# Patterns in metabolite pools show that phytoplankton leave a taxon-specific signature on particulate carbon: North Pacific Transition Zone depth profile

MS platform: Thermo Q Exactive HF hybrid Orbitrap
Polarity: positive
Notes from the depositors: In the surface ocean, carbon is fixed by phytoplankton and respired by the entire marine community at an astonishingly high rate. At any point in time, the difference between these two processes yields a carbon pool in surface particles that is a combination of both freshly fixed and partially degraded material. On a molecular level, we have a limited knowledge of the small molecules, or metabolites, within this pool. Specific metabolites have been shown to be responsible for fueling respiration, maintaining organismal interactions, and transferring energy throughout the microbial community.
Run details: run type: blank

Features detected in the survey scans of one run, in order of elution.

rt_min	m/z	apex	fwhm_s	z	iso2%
15.26	219.899	7.0e4	167	-	-
15.26	399.911	6.7e4	61	-	-
15.28	825.469	3.6e4	16	-	-
15.39	84.045	5.4e4	62	-	-
15.42	827.947	4.3e4	31	-	-
15.43	148.060	7.5e4	40	-	-
15.45	213.094	6.2e4	61	-	-
15.48	165.009	4.1e4	137	-	-
15.50	147.076	5.4e4	47	-	-
15.53	189.160	1.6e5	18	-	-
15.53	398.994	4.2e4	40	-	-
15.54	712.953	8.3e4	38	-	-
15.58	74.072	6.3e4	92	-	-
15.62	322.847	6.4e4	106	-	-
15.67	63.064	1.7e5	416	-	-
15.73	716.847	5.3e4	46	-	-
15.82	601.853	5.4e4	60	-	-
15.82	717.908	4.0e4	38	-	-
15.84	487.921	5.1e4	37	-	-
15.86	270.279	3.4e4	355	-	-
15.87	213.094	6.2e4	31	-	-
15.87	602.914	5.4e4	58	-	-
15.87	133.097	4.8e4	33	-	-
15.90	486.859	7.9e4	78	-	-
15.93	297.003	3.1e4	80	-	-
15.96	167.123	5.1e4	17	-	-
16.01	274.603	5.9e4	16	2	-
16.01	371.865	4.2e4	56	-	-
16.03	372.927	5.4e4	77	-	-
16.04	96.064	7.3e4	257	-	-
16.20	257.933	1.4e5	91	-	-
16.20	240.906	3.3e4	40	-	-
16.24	308.091	1.6e5	11	-	-
16.28	606.808	3.6e4	61	-	-
16.31	491.815	3.9e4	54	-	-
16.32	377.882	4.0e4	55	-	-
16.34	412.892	8.6e4	55	-	-
16.43	301.959	9.3e4	71	-	-
16.43	417.847	8.5e4	68	-	-
16.46	123.055	6.8e4	78	-	-
16.48	168.596	1.2e5	22	-	-
16.48	382.837	9.4e4	60	-	-
16.48	421.908	4.2e4	54	-	-
16.49	338.924	1.5e5	74	-	-
16.49	473.976	7.8e4	65	-	-
16.49	423.183	4.1e4	50	-	-
16.49	307.679	3.6e4	20	-	-
16.51	183.965	1.9e5	89	-	-
16.51	182.009	6.2e4	83	-	-
16.51	213.094	5.5e4	17	-	-
16.51	169.097	4.8e4	34	-	-
16.51	255.098	4.5e4	51	-	-
16.51	278.862	4.4e4	64	-	-
16.51	285.030	3.4e4	82	-	-
16.51	268.066	3.2e4	9	-	-
16.53	297.898	8.8e4	67	-	-
16.53	273.022	5.7e4	10	-	-
16.59	467.959	4.5e4	65	-	-
16.63	439.829	4.1e4	49	-	-
16.65	283.608	7.6e4	13	-	-
16.65	285.964	4.3e4	59	-	-
16.65	259.100	3.9e4	23	-	-
16.65	166.015	3.9e4	79	-	-
16.67	158.913	3.9e4	81	-	-
16.74	317.924	4.0e4	58	-	-
16.81	360.906	5.6e4	60	-	-
16.85	257.153	1.1e5	152	-	-
16.85	389.036	5.1e4	73	-	-
16.88	130.098	8.5e4	4	-	-
16.88	114.103	8.2e4	7	-	-
16.88	145.097	4.8e4	8	-	-
16.88	100.051	3.5e4	38	-	-
16.88	141.102	3.3e4	19	-	-
16.90	273.148	1.3e5	78	-	-
16.95	319.880	8.4e4	46	-	-
16.95	340.827	3.9e4	30	-	-
16.96	218.975	1.2e5	91	-	-
16.96	213.094	5.3e4	26	-	-
17.02	354.026	1.5e5	77	-	-
17.02	284.870	7.9e4	55	-	-
17.02	341.861	7.5e4	42	-	-
17.02	373.093	3.9e4	70	-	-
17.02	306.852	3.5e4	33	-	-
17.04	117.055	1.2e5	17	-	-
17.04	181.069	4.1e4	17	-	-
17.04	63.027	3.6e4	21	-	-
17.06	139.059	5.8e4	18	-	-
17.09	281.983	4.9e4	65	-	-
17.12	180.077	7.4e4	21	-	-
17.12	369.991	5.9e4	41	-	-
17.12	180.894	4.4e4	59	-	-
17.16	239.923	1.8e5	61	-	-
17.16	326.844	3.1e4	38	-	-
17.18	376.008	4.1e4	56	-	-
17.18	391.973	3.4e4	47	-	-
17.20	442.869	5.9e4	21	-	-
17.20	277.890	4.3e4	201	-	-
17.23	204.913	1.2e5	57	-	-
17.23	444.867	5.0e4	21	-	-
17.23	213.094	4.8e4	15	-	-
